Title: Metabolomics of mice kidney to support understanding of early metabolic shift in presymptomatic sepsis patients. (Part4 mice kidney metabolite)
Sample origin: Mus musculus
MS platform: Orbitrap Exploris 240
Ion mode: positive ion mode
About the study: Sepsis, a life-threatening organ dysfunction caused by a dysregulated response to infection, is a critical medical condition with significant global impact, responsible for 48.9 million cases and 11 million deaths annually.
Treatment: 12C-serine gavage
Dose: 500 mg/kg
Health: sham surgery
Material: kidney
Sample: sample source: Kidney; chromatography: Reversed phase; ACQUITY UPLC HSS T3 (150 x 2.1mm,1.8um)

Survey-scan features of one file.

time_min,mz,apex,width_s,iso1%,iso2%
6.87,372.190,5.8e5,3,-,-
6.87,683.381,5.8e5,3,72,-
6.87,645.544,5.5e5,5,-,-
6.87,642.851,5.3e5,3,-,-
6.87,173.117,4.2e5,3,-,-
6.87,643.102,4.1e5,3,-,-
6.87,743.408,4.1e5,3,-,-
6.87,856.466,3.6e5,3,-,-
6.87,397.126,2.8e5,3,-,-
6.87,874.972,2.7e5,4,-,-
6.88,773.405,1.4e6,3,96,-
6.88,86.096,1.1e6,3,-,-
6.88,387.297,9.8e5,3,-,-
6.88,645.744,9.7e5,4,-,-
6.88,656.188,7.8e5,3,94,-
6.88,781.102,7.4e5,3,126,-
6.88,878.863,7.0e5,4,-,-
6.88,413.276,5.6e5,3,-,-
6.88,531.838,5.4e5,3,-,-
6.88,646.345,4.8e5,4,-,-
6.88,789.221,4.4e5,2,-,-
6.88,655.987,3.6e5,3,-,-
6.88,364.223,3.3e5,3,-,-
6.88,666.128,3.2e5,3,-,-
6.88,721.392,3.2e5,5,-,-
6.88,233.081,2.9e5,3,-,-
6.88,625.344,2.7e5,3,-,-
6.88,801.928,2.0e5,7,-,-
6.89,732.686,1.3e6,3,135,-
6.89,761.088,1.3e6,3,137,-
6.89,521.288,1.3e6,3,47,-
6.89,571.319,1.2e6,3,-,-
6.89,571.068,1.1e6,3,80,-
6.89,781.324,9.6e5,3,-,-
6.89,847.692,9.3e5,4,76,-
6.89,847.944,9.3e5,4,-,-
6.89,650.561,9.2e5,3,-,-
6.89,763.839,9.0e5,3,-,-
6.89,678.557,8.5e5,5,-,-
6.89,695.370,8.3e5,3,112,-
